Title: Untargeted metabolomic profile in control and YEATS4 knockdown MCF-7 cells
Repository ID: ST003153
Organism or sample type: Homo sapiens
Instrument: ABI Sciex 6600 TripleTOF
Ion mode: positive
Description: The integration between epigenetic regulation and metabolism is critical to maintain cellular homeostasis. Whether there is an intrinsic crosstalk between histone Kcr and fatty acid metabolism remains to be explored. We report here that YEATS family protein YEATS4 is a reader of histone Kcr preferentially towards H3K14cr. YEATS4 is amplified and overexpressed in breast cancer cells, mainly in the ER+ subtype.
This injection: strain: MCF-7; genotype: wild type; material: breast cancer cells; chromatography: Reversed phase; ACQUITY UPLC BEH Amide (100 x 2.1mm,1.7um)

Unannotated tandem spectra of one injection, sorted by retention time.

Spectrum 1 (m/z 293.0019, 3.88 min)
<pre>
85.029 ... 999
135.006 ... 626
160.956 ... 501
83.049 ... 376
112.052 ... 376
51.990 ... 125
55.058 ... 125
98.974 ... 125
101.061 ... 125
101.953 ... 125
122.081 ... 125
149.035 ... 125
150.962 ... 125
159.157 ... 125
166.049 ... 125
178.958 ... 125
220.946 ... 125
222.904 ... 125
287.052 ... 125
175.160 ... 107
176.958 ... 107
181.947 ... 107
</pre>

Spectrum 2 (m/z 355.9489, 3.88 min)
<pre>
256.975 ... 999
287.907 ... 488
228.994 ... 325
254.943 ... 325
75.094 ... 163
98.982 ... 163
113.058 ... 163
136.072 ... 163
139.944 ... 163
209.021 ... 163
211.990 ... 163
229.991 ... 163
237.983 ... 163
247.923 ... 163
250.957 ... 163
274.988 ... 163
296.943 ... 163
315.911 ... 163
338.112 ... 163
342.936 ... 163
343.925 ... 163
235.283 ... 139
</pre>

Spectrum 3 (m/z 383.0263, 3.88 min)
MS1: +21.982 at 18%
<pre>
250.975 ... 999
322.999 ... 599
214.967 ... 400
236.941 ... 400
292.987 ... 400
88.054 ... 200
183.093 ... 200
194.932 ... 200
220.963 ... 200
226.966 ... 200
238.968 ... 200
240.987 ... 200
254.954 ... 200
256.987 ... 200
284.968 ... 200
286.990 ... 200
302.681 ... 200
310.990 ... 200
340.994 ... 200
256.109 ... 171
260.976 ... 171
261.205 ... 171
</pre>

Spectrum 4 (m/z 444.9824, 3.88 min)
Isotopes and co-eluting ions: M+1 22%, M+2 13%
<pre>
312.938 ... 999
384.969 ... 376
59.061 ... 188
325.023 ... 188
330.953 ... 188
60.051 ... 94
212.098 ... 94
278.945 ... 94
293.007 ... 94
318.956 ... 94
323.010 ... 94
354.943 ... 94
366.931 ... 94
408.965 ... 94
304.361 ... 81
304.805 ... 81
306.099 ... 81
307.973 ... 81
311.925 ... 81
314.147 ... 81
319.966 ... 81
322.240 ... 81
</pre>

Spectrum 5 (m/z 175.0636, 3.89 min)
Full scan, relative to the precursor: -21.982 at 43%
<pre>
70.066 ... 999
58.067 ... 171
60.059 ... 171
132.045 ... 171
98.067 ... 114
130.071 ... 114
42.024 ... 57
59.082 ... 57
68.051 ... 57
71.055 ... 57
72.993 ... 57
97.076 ... 57
98.975 ... 57
107.048 ... 57
112.088 ... 57
114.927 ... 57
118.068 ... 57
43.019 ... 49
46.996 ... 49
47.983 ... 49
50.979 ... 49
60.909 ... 49
</pre>

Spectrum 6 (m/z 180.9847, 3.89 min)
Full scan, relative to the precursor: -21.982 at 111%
<pre>
98.978 ... 999
54.987 ... 78
71.953 ... 42
</pre>

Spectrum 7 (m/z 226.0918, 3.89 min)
<pre>
98.978 ... 999
110.075 ... 128
102.974 ... 59
54.990 ... 44
71.952 ... 44
56.965 ... 30
83.063 ... 30
84.003 ... 30
95.063 ... 30
101.013 ... 30
107.055 ... 30
112.004 ... 30
120.057 ... 30
166.168 ... 30
57.074 ... 15
59.051 ... 15
77.036 ... 15
79.054 ... 15
86.056 ... 15
96.918 ... 15
97.088 ... 15
102.017 ... 15
</pre>

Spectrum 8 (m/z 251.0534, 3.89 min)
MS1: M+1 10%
<pre>
98.976 ... 999
196.974 ... 819
223.982 ... 635
56.050 ... 208
59.052 ... 208
131.007 ... 208
56.965 ... 139
100.993 ... 139
112.996 ... 139
128.991 ... 139
155.012 ... 139
191.037 ... 139
61.012 ... 69
68.964 ... 69
82.982 ... 69
102.967 ... 69
104.058 ... 69
105.058 ... 69
107.096 ... 69
116.921 ... 69
138.063 ... 69
156.080 ... 69
</pre>

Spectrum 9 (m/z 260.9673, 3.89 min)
<pre>
98.978 ... 999
141.040 ... 131
99.977 ... 87
131.002 ... 87
54.987 ... 44
72.086 ... 44
84.043 ... 44
85.032 ... 44
86.980 ... 44
96.040 ... 44
101.007 ... 44
102.970 ... 44
112.976 ... 44
120.913 ... 44
140.019 ... 44
143.025 ... 44
144.067 ... 44
158.028 ... 44
218.154 ... 44
222.791 ... 44
244.136 ... 44
168.950 ... 37
</pre>

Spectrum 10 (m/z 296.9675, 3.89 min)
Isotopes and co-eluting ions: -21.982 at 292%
<pre>
214.967 ... 999
196.950 ... 599
154.941 ... 400
46.066 ... 200
98.983 ... 200
126.891 ... 200
159.870 ... 200
180.152 ... 200
208.199 ... 200
237.953 ... 200
252.181 ... 200
255.989 ... 200
289.924 ... 200
180.941 ... 171
181.931 ... 171
184.227 ... 171
185.809 ... 171
187.147 ... 171
188.094 ... 171
192.074 ... 171
194.946 ... 171
195.932 ... 171
</pre>

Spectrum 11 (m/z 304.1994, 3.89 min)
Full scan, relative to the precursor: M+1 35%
<pre>
86.096 ... 999
69.070 ... 400
111.120 ... 400
113.061 ... 400
139.115 ... 400
143.003 ... 400
214.959 ... 400
59.061 ... 200
74.064 ... 200
85.038 ... 200
91.034 ... 200
98.103 ... 200
98.976 ... 200
112.927 ... 200
127.085 ... 200
142.128 ... 200
183.977 ... 200
186.064 ... 200
219.147 ... 200
189.779 ... 171
190.028 ... 171
190.952 ... 171
</pre>

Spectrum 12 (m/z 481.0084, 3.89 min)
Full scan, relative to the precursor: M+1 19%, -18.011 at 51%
<pre>
256.975 ... 999
420.989 ... 385
308.966 ... 257
360.966 ... 257
77.060 ... 128
214.963 ... 128
278.983 ... 128
332.963 ... 128
338.994 ... 128
372.327 ... 128
376.943 ... 128
380.021 ... 128
397.738 ... 128
303.885 ... 110
310.985 ... 110
317.151 ... 110
321.922 ... 110
323.007 ... 110
325.011 ... 110
326.109 ... 110
326.975 ... 110
328.988 ... 110
</pre>

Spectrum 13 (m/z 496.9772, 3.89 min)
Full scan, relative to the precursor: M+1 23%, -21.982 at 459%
<pre>
338.978 ... 999
364.933 ... 999
436.963 ... 999
150.981 ... 500
244.079 ... 500
256.980 ... 500
311.270 ... 500
312.282 ... 500
313.018 ... 500
349.026 ... 500
376.921 ... 500
395.980 ... 500
414.967 ... 500
426.248 ... 500
446.744 ... 500
453.159 ... 500
456.012 ... 500
329.133 ... 428
335.299 ... 428
335.937 ... 428
337.939 ... 428
340.403 ... 428
</pre>

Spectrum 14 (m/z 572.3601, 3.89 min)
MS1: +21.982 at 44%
<pre>
76.026 ... 999
340.279 ... 999
368.284 ... 999
425.288 ... 999
291.071 ... 500
308.099 ... 500
338.045 ... 500
394.312 ... 500
397.937 ... 500
443.290 ... 500
452.926 ... 500
512.137 ... 500
512.920 ... 500
558.846 ... 500
369.944 ... 428
370.179 ... 428
378.418 ... 428
383.044 ... 428
389.097 ... 428
390.026 ... 428
393.849 ... 428
394.044 ... 428
</pre>

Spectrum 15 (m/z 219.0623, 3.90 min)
<pre>
98.979 ... 999
131.070 ... 451
146.062 ... 451
54.988 ... 301
128.053 ... 301
145.079 ... 301
96.897 ... 150
109.055 ... 150
111.902 ... 150
119.038 ... 150
147.056 ... 150
155.892 ... 150
158.909 ... 150
172.075 ... 150
212.850 ... 150
138.035 ... 129
153.061 ... 129
154.865 ... 129
155.060 ... 129
156.048 ... 129
158.093 ... 129
159.876 ... 129
</pre>

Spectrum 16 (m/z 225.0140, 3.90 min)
<pre>
86.976 ... 999
101.013 ... 871
111.004 ... 768
82.999 ... 625
56.964 ... 441
101.954 ... 441
124.025 ... 353
54.987 ... 176
83.975 ... 176
96.085 ... 176
98.976 ... 176
110.075 ... 176
119.020 ... 176
121.091 ... 176
143.006 ... 176
165.137 ... 176
43.021 ... 88
70.069 ... 88
82.056 ... 88
94.067 ... 88
98.034 ... 88
105.039 ... 88
</pre>

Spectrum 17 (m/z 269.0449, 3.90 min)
<pre>
98.976 ... 999
137.053 ... 314
100.996 ... 181
56.963 ... 120
93.069 ... 120
128.990 ... 120
186.032 ... 120
204.040 ... 120
206.123 ... 120
54.990 ... 60
57.071 ... 60
59.048 ... 60
71.953 ... 60
73.033 ... 60
95.089 ... 60
136.072 ... 60
140.981 ... 60
166.123 ... 60
168.975 ... 60
178.111 ... 60
181.038 ... 60
170.083 ... 52
</pre>

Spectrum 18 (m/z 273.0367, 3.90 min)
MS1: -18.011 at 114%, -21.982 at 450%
<pre>
152.073 ... 999
98.978 ... 666
172.952 ... 666
214.959 ... 666
70.072 ... 333
79.059 ... 333
134.062 ... 333
137.038 ... 333
165.038 ... 333
178.104 ... 333
200.985 ... 333
243.866 ... 333
255.037 ... 333
255.178 ... 333
47.988 ... 285
49.906 ... 285
182.823 ... 285
182.964 ... 285
183.891 ... 285
185.031 ... 285
186.030 ... 285
189.036 ... 285
</pre>

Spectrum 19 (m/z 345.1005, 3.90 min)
<pre>
70.069 ... 999
116.074 ... 999
155.075 ... 999
218.954 ... 999
69.039 ... 500
72.086 ... 500
98.988 ... 500
117.082 ... 500
119.984 ... 500
135.090 ... 500
184.202 ... 500
185.170 ... 500
197.049 ... 500
198.961 ... 500
214.969 ... 500
224.969 ... 500
230.200 ... 500
241.246 ... 500
267.894 ... 500
286.053 ... 500
286.990 ... 500
301.111 ... 500
</pre>

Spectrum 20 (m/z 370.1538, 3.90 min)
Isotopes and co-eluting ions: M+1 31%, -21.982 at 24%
<pre>
205.039 ... 999
204.038 ... 764
207.087 ... 408
225.096 ... 327
150.059 ... 245
214.961 ... 245
67.980 ... 163
160.054 ... 163
161.044 ... 163
176.047 ... 163
178.057 ... 163
181.104 ... 163
186.028 ... 163
187.028 ... 163
43.021 ... 82
65.947 ... 82
86.048 ... 82
87.948 ... 82
144.999 ... 82
147.015 ... 82
152.073 ... 82
166.094 ... 82
</pre>

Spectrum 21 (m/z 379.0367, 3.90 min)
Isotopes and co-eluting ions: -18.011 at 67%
<pre>
204.038 ... 999
205.055 ... 999
84.063 ... 500
120.074 ... 500
136.108 ... 500
152.083 ... 500
160.995 ... 500
169.072 ... 500
170.004 ... 500
180.124 ... 500
214.951 ... 500
241.043 ... 500
268.025 ... 500
282.014 ... 500
296.029 ... 500
302.058 ... 500
307.037 ... 500
309.237 ... 500
319.021 ... 500
362.109 ... 500
245.117 ... 428
246.926 ... 428
</pre>

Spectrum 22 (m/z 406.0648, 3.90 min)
<pre>
120.086 ... 999
166.089 ... 749
316.036 ... 749
346.058 ... 749
82.118 ... 500
91.016 ... 500
320.031 ... 500
69.879 ... 250
204.046 ... 250
216.966 ... 250
223.984 ... 250
227.811 ... 250
241.002 ... 250
275.860 ... 250
303.002 ... 250
321.010 ... 250
326.352 ... 250
347.058 ... 250
272.020 ... 214
272.955 ... 214
276.264 ... 214
278.106 ... 214
</pre>

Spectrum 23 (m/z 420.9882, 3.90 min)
<pre>
166.096 ... 999
70.024 ... 500
72.080 ... 500
120.083 ... 500
144.058 ... 500
204.828 ... 500
255.981 ... 500
256.982 ... 500
263.963 ... 500
273.971 ... 500
301.019 ... 500
302.014 ... 500
313.052 ... 500
316.053 ... 500
319.981 ... 500
346.050 ... 500
362.032 ... 500
363.035 ... 500
376.277 ... 500
380.027 ... 500
411.664 ... 500
287.686 ... 428
</pre>

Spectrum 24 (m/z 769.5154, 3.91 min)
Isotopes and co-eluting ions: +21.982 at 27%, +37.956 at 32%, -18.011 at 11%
<pre>
769.525 ... 999
211.814 ... 333
264.976 ... 333
370.017 ... 333
403.033 ... 333
456.249 ... 333
472.035 ... 333
483.082 ... 333
563.380 ... 333
581.378 ... 333
589.358 ... 333
604.030 ... 333
611.125 ... 333
680.453 ... 333
686.718 ... 333
708.050 ... 333
709.939 ... 333
458.503 ... 285
463.134 ... 285
464.490 ... 285
464.690 ... 285
552.294 ... 285
</pre>

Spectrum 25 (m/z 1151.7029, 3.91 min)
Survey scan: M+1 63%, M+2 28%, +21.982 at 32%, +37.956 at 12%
<pre>
1151.694 ... 999
769.502 ... 259
81.009 ... 130
95.931 ... 130
156.124 ... 130
338.415 ... 130
341.371 ... 130
405.477 ... 130
653.749 ... 130
683.363 ... 130
726.621 ... 130
753.045 ... 130
761.360 ... 130
769.385 ... 130
946.492 ... 130
1030.577 ... 130
1090.178 ... 130
1111.206 ... 130
1121.156 ... 130
1133.774 ... 130
1148.134 ... 130
774.402 ... 111
</pre>

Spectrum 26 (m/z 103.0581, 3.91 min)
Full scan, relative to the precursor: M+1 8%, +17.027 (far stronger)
<pre>
77.042 ... 999
51.026 ... 354
103.058 ... 84
53.041 ... 75
50.015 ... 32
55.017 ... 16
65.007 ... 16
95.054 ... 16
</pre>

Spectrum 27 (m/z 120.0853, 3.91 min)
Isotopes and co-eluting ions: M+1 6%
<pre>
77.040 ... 999
103.057 ... 960
91.056 ... 291
53.041 ... 77
120.083 ... 77
102.049 ... 45
51.023 ... 45
105.048 ... 42
93.073 ... 37
65.041 ... 32
118.069 ... 24
42.034 ... 21
80.051 ... 12
</pre>

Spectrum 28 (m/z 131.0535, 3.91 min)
<pre>
77.040 ... 999
103.057 ... 923
53.039 ... 177
91.057 ... 101
105.048 ... 84
50.017 ... 67
51.024 ... 67
102.051 ... 67
120.085 ... 67
65.040 ... 50
119.076 ... 50
93.073 ... 34
41.038 ... 17
42.039 ... 17
69.056 ... 17
70.068 ... 17
70.927 ... 17
78.044 ... 17
78.873 ... 17
80.050 ... 17
81.038 ... 17
118.073 ... 17
</pre>

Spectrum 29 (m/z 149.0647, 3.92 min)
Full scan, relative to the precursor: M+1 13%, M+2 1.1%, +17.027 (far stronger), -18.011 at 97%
<pre>
103.057 ... 999
65.041 ... 794
77.040 ... 653
79.055 ... 577
91.056 ... 118
121.040 ... 118
51.022 ... 78
93.069 ... 78
41.042 ... 39
53.042 ... 39
55.023 ... 39
56.047 ... 39
67.032 ... 39
80.030 ... 39
81.047 ... 39
82.933 ... 39
104.047 ... 39
105.048 ... 39
107.050 ... 39
127.873 ... 39
42.032 ... 34
42.987 ... 34
</pre>

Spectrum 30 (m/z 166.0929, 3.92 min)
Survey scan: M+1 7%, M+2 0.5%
<pre>
120.085 ... 999
103.057 ... 631
93.072 ... 77
77.041 ... 70
79.056 ... 48
91.056 ... 43
107.051 ... 15
</pre>

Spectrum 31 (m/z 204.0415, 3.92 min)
<pre>
67.983 ... 999
118.068 ... 794
56.968 ... 365
190.021 ... 251
65.969 ... 209
82.000 ... 168
91.056 ... 168
102.971 ... 168
143.077 ... 168
144.085 ... 168
71.956 ... 126
146.068 ... 126
158.033 ... 126
159.017 ... 126
186.030 ... 126
72.963 ... 84
79.979 ... 84
83.974 ... 84
85.030 ... 84
103.956 ... 84
112.982 ... 84
115.058 ... 84
</pre>

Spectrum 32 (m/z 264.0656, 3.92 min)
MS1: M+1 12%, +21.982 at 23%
<pre>
67.983 ... 999
204.040 ... 774
98.978 ... 533
176.041 ... 521
147.017 ... 465
186.028 ... 414
56.965 ... 386
190.023 ... 361
160.050 ... 214
158.031 ... 161
81.998 ... 154
174.029 ... 116
160.994 ... 110
144.999 ... 88
72.961 ... 72
83.979 ... 65
65.967 ... 59
172.014 ... 59
150.005 ... 47
159.017 ... 47
165.025 ... 47
222.049 ... 47
</pre>

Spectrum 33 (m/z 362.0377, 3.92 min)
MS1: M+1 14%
<pre>
214.965 ... 999
270.978 ... 776
204.038 ... 594
67.983 ... 431
186.032 ... 385
176.045 ... 308
362.034 ... 308
98.978 ... 231
120.088 ... 231
190.025 ... 231
269.979 ... 231
56.967 ... 154
147.020 ... 154
148.995 ... 154
166.094 ... 154
174.033 ... 154
178.062 ... 154
181.943 ... 154
223.961 ... 154
310.105 ... 154
328.127 ... 154
344.019 ... 154
</pre>

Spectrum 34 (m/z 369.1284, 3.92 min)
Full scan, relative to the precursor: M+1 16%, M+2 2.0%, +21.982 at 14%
<pre>
204.040 ... 999
176.045 ... 101
67.982 ... 79
147.019 ... 69
186.030 ... 68
369.126 ... 56
222.049 ... 48
120.080 ... 46
160.046 ... 36
56.965 ... 31
190.023 ... 29
160.994 ... 18
174.027 ... 18
351.114 ... 14
72.961 ... 11
166.094 ... 11
172.012 ... 10
</pre>

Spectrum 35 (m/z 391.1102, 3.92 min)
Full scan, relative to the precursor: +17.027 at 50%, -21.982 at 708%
<pre>
204.040 ... 999
300.046 ... 286
149.033 ... 165
244.029 ... 128
186.030 ... 123
56.966 ... 91
147.019 ... 91
176.043 ... 91
67.982 ... 68
120.085 ... 68
222.053 ... 68
299.037 ... 68
369.139 ... 68
171.017 ... 45
190.028 ... 45
196.052 ... 45
226.022 ... 45
332.049 ... 45
351.104 ... 45
373.092 ... 45
44.043 ... 23
44.952 ... 23
</pre>

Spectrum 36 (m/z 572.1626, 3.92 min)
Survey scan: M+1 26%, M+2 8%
<pre>
572.164 ... 999
481.095 ... 23
391.103 ... 20
425.094 ... 10
480.112 ... 10
76.019 ... 6
196.048 ... 6
300.054 ... 6
315.012 ... 6
388.099 ... 6
407.072 ... 6
425.294 ... 6
</pre>

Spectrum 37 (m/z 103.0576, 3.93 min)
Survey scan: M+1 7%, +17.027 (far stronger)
<pre>
77.041 ... 999
51.025 ... 236
53.042 ... 98
103.057 ... 74
50.017 ... 26
75.944 ... 13
81.035 ... 13
</pre>

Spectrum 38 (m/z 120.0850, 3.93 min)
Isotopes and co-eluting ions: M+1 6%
<pre>
77.040 ... 999
103.057 ... 948
91.056 ... 338
120.083 ... 87
53.040 ... 85
51.024 ... 55
102.048 ... 45
65.040 ... 38
105.045 ... 33
93.073 ... 29
118.068 ... 25
42.035 ... 17
80.053 ... 12
81.035 ... 10
</pre>

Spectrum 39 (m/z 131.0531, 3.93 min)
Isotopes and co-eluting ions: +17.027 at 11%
<pre>
103.057 ... 999
77.040 ... 997
91.056 ... 318
53.039 ... 123
51.022 ... 99
120.085 ... 84
105.048 ... 69
102.048 ... 49
118.068 ... 49
50.018 ... 37
75.025 ... 37
119.075 ... 37
65.037 ... 24
71.069 ... 24
81.034 ... 24
93.073 ... 24
95.056 ... 24
93.897 ... 12
104.059 ... 12
108.001 ... 12
108.983 ... 12
41.060 ... 11
</pre>

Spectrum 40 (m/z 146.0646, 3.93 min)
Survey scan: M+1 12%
<pre>
91.055 ... 999
118.066 ... 560
117.061 ... 382
58.996 ... 83
65.041 ... 83
100.022 ... 62
128.051 ... 62
72.085 ... 42
90.046 ... 42
146.066 ... 42
62.932 ... 21
75.999 ... 21
84.047 ... 21
89.038 ... 21
102.042 ... 21
103.058 ... 21
112.113 ... 21
129.052 ... 21
43.052 ... 18
46.057 ... 18
50.966 ... 18
52.921 ... 18
</pre>

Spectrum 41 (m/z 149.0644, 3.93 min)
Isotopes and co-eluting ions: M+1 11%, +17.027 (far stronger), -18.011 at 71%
<pre>
103.054 ... 999
77.040 ... 914
79.055 ... 652
65.038 ... 597
53.040 ... 169
91.057 ... 169
93.073 ... 169
121.032 ... 135
51.025 ... 68
105.045 ... 68
118.066 ... 68
59.003 ... 34
65.972 ... 34
67.031 ... 34
78.046 ... 34
97.096 ... 34
102.045 ... 34
104.032 ... 34
106.057 ... 34
107.057 ... 34
120.092 ... 34
131.057 ... 34
</pre>

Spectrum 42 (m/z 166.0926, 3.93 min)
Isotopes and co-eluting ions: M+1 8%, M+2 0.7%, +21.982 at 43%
<pre>
120.089 ... 999
103.057 ... 951
93.073 ... 123
77.041 ... 120
79.056 ... 94
91.056 ... 65
107.051 ... 22
</pre>

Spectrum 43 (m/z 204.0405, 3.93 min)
<pre>
118.068 ... 999
67.983 ... 400
144.089 ... 209
143.078 ... 191
146.064 ... 183
142.068 ... 175
81.998 ... 148
102.967 ... 141
190.026 ... 128
91.057 ... 121
115.058 ... 121
56.966 ... 99
117.058 ... 99
65.967 ... 79
72.962 ... 59
83.975 ... 59
158.031 ... 59
170.066 ... 59
186.028 ... 59
40.970 ... 40
55.983 ... 40
62.932 ... 40
</pre>

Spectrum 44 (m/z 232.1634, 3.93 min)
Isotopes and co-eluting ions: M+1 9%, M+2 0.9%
<pre>
85.030 ... 999
60.083 ... 29
71.051 ... 12
144.107 ... 11
</pre>

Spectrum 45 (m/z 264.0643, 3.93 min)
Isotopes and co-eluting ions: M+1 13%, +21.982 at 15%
<pre>
85.030 ... 999
67.983 ... 174
204.038 ... 105
147.015 ... 97
98.978 ... 84
186.028 ... 77
176.041 ... 71
56.965 ... 50
190.025 ... 48
160.045 ... 41
81.998 ... 35
174.029 ... 24
144.104 ... 22
60.083 ... 16
72.962 ... 16
160.995 ... 14
158.035 ... 12
172.009 ... 12
144.998 ... 10
</pre>

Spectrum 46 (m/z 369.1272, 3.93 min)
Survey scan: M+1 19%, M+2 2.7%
<pre>
204.040 ... 999
186.026 ... 98
147.015 ... 92
176.043 ... 72
67.982 ... 65
120.083 ... 64
56.965 ... 63
160.046 ... 55
222.051 ... 42
174.027 ... 33
190.023 ... 31
172.012 ... 27
351.119 ... 21
178.059 ... 20
160.994 ... 14
166.090 ... 12
81.997 ... 11
72.959 ... 10
</pre>

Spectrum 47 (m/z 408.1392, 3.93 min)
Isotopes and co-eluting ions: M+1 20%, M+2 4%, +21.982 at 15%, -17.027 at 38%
<pre>
243.050 ... 999
204.040 ... 204
261.062 ... 64
363.113 ... 56
186.026 ... 38
156.017 ... 38
199.058 ... 35
408.142 ... 30
197.047 ... 27
120.085 ... 25
391.101 ... 24
56.965 ... 22
222.049 ... 17
277.054 ... 16
184.017 ... 15
67.983 ... 12
176.039 ... 12
188.077 ... 12
195.024 ... 12
200.007 ... 12
225.039 ... 12
</pre>

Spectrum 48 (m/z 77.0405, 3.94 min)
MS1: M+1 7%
<pre>
51.025 ... 999
50.015 ... 666
43.019 ... 285
51.909 ... 285
54.034 ... 285
57.093 ... 285
57.851 ... 285
59.810 ... 285
60.282 ... 285
62.512 ... 285
63.566 ... 285
63.757 ... 285
63.868 ... 285
64.485 ... 285
64.702 ... 285
65.249 ... 285
66.743 ... 285
70.636 ... 285
70.834 ... 285
71.017 ... 285
71.324 ... 285
71.566 ... 285
</pre>

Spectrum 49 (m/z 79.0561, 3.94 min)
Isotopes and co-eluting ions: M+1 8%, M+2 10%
<pre>
51.022 ... 999
77.042 ... 419
50.018 ... 168
53.040 ... 168
65.006 ... 84
69.047 ... 84
47.032 ... 72
47.979 ... 72
52.022 ... 72
55.020 ... 72
56.294 ... 72
58.185 ... 72
58.550 ... 72
58.967 ... 72
61.754 ... 72
62.767 ... 72
62.907 ... 72
63.012 ... 72
65.910 ... 72
66.023 ... 72
69.323 ... 72
69.454 ... 72
</pre>

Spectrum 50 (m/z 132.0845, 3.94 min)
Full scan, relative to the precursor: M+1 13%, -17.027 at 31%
<pre>
117.059 ... 999
115.056 ... 314
130.071 ... 314
104.059 ... 235
132.085 ... 235
44.050 ... 157
62.932 ... 157
77.042 ... 157
79.055 ... 157
89.041 ... 157
103.054 ... 157
106.069 ... 157
51.024 ... 78
78.046 ... 78
86.005 ... 78
90.050 ... 78
91.051 ... 78
93.062 ... 78
105.077 ... 78
116.050 ... 78
41.041 ... 67
42.033 ... 67
</pre>

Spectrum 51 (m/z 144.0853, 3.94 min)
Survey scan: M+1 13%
<pre>
115.056 ... 999
144.084 ... 838
117.070 ... 713
91.057 ... 510
84.082 ... 289
102.968 ... 231
127.059 ... 231
56.050 ... 115
58.975 ... 115
65.040 ... 115
75.947 ... 115
78.047 ... 115
89.037 ... 115
93.058 ... 115
128.067 ... 115
142.066 ... 115
43.019 ... 58
53.038 ... 58
67.030 ... 58
70.064 ... 58
77.039 ... 58
90.049 ... 58
</pre>

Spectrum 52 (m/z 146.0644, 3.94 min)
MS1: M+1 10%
<pre>
91.055 ... 999
118.068 ... 709
117.062 ... 293
65.040 ... 135
58.995 ... 130
90.052 ... 52
100.028 ... 52
43.019 ... 26
54.000 ... 26
62.927 ... 26
72.080 ... 26
77.042 ... 26
89.042 ... 26
102.971 ... 26
112.116 ... 26
128.061 ... 26
143.075 ... 26
40.031 ... 22
45.033 ... 22
55.056 ... 22
57.069 ... 22
57.935 ... 22
</pre>

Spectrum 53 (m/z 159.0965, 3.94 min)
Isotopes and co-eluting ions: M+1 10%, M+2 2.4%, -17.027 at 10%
<pre>
115.056 ... 999
117.059 ... 965
132.084 ... 921
130.069 ... 871
142.070 ... 336
98.978 ... 214
116.052 ... 195
105.074 ... 130
159.095 ... 82
91.057 ... 82
143.077 ... 80
54.985 ... 66
140.053 ... 61
89.042 ... 48
90.049 ... 48
71.957 ... 36
77.041 ... 36
131.079 ... 36
141.062 ... 36
157.080 ... 36
42.033 ... 24
65.038 ... 24
</pre>

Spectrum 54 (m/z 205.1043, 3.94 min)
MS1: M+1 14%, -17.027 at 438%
<pre>
118.068 ... 999
146.064 ... 875
144.085 ... 226
132.084 ... 162
143.077 ... 125
142.068 ... 87
115.058 ... 79
170.066 ... 78
130.069 ... 60
159.097 ... 54
91.057 ... 46
117.068 ... 39
188.077 ... 31
74.024 ... 16
</pre>

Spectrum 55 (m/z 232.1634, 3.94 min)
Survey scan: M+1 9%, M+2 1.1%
<pre>
85.032 ... 999
60.082 ... 37
71.050 ... 13
144.106 ... 12
57.034 ... 11
</pre>

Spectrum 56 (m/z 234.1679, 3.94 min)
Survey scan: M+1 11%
<pre>
85.030 ... 999
87.035 ... 87
86.033 ... 68
60.083 ... 55
144.106 ... 22
71.051 ... 14
57.034 ... 10
</pre>

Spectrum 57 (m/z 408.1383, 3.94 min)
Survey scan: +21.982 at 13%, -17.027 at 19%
<pre>
243.053 ... 999
204.038 ... 110
408.139 ... 44
197.043 ... 41
261.060 ... 41
363.110 ... 32
156.015 ... 29
186.034 ... 23
277.059 ... 21
391.114 ... 18
85.030 ... 14
168.018 ... 14
184.013 ... 14
199.056 ... 14
200.005 ... 14
216.038 ... 14
86.034 ... 11
87.038 ... 11
166.092 ... 11
171.002 ... 11
174.029 ... 11
188.075 ... 11
</pre>

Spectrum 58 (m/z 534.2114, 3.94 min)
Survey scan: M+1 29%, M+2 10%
<pre>
369.123 ... 999
204.038 ... 150
243.048 ... 110
120.083 ... 55
166.096 ... 43
387.153 ... 28
222.049 ... 21
261.062 ... 21
351.114 ... 21
408.139 ... 21
147.015 ... 14
176.039 ... 14
188.083 ... 14
200.007 ... 14
363.102 ... 14
374.132 ... 14
</pre>

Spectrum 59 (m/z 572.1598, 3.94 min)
<pre>
572.164 ... 999
369.125 ... 112
481.094 ... 30
188.077 ... 20
204.036 ... 20
368.041 ... 20
388.099 ... 20
99.988 ... 10
197.880 ... 10
281.189 ... 10
306.303 ... 10
340.281 ... 10
340.971 ... 10
368.254 ... 10
387.316 ... 10
390.040 ... 10
407.086 ... 10
408.136 ... 10
425.079 ... 10
425.294 ... 10
450.104 ... 10
480.102 ... 10
</pre>

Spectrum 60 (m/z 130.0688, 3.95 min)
<pre>
130.066 ... 999
77.043 ... 619
103.060 ... 619
53.041 ... 310
56.052 ... 310
70.067 ... 310
128.058 ... 310
43.031 ... 155
44.048 ... 155
62.094 ... 155
67.059 ... 155
69.075 ... 155
71.054 ... 155
84.089 ... 155
85.055 ... 155
51.025 ... 133
53.988 ... 133
63.985 ... 133
65.010 ... 133
66.883 ... 133
71.953 ... 133
73.054 ... 133
</pre>

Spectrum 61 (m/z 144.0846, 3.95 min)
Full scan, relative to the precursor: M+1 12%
<pre>
144.086 ... 999
115.053 ... 975
117.059 ... 497
91.057 ... 316
116.055 ... 316
77.040 ... 237
84.082 ... 237
102.969 ... 237
58.979 ... 158
89.044 ... 158
127.061 ... 158
128.053 ... 158
142.073 ... 158
43.956 ... 79
53.041 ... 79
57.027 ... 79
67.046 ... 79
68.051 ... 79
70.068 ... 79
74.061 ... 79
90.049 ... 79
118.070 ... 79
</pre>

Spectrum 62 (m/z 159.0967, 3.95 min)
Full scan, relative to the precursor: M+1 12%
<pre>
132.084 ... 999
117.061 ... 845
115.058 ... 765
130.068 ... 519
98.978 ... 364
142.068 ... 348
105.073 ... 208
159.097 ... 140
54.987 ... 79
116.052 ... 73
131.075 ... 66
118.068 ... 53
67.042 ... 40
71.957 ... 40
77.039 ... 40
90.050 ... 40
91.056 ... 40
103.054 ... 40
140.055 ... 40
143.080 ... 40
65.042 ... 26
81.048 ... 26
</pre>

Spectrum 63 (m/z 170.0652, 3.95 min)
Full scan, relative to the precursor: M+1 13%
<pre>
115.059 ... 999
56.965 ... 451
170.064 ... 347
142.070 ... 341
132.081 ... 231
70.066 ... 173
100.992 ... 173
140.060 ... 173
103.060 ... 116
117.056 ... 116
130.065 ... 116
141.060 ... 116
65.040 ... 58
68.049 ... 58
93.061 ... 58
96.042 ... 58
110.979 ... 58
116.055 ... 58
143.058 ... 58
41.040 ... 50
79.887 ... 50
119.992 ... 50
</pre>
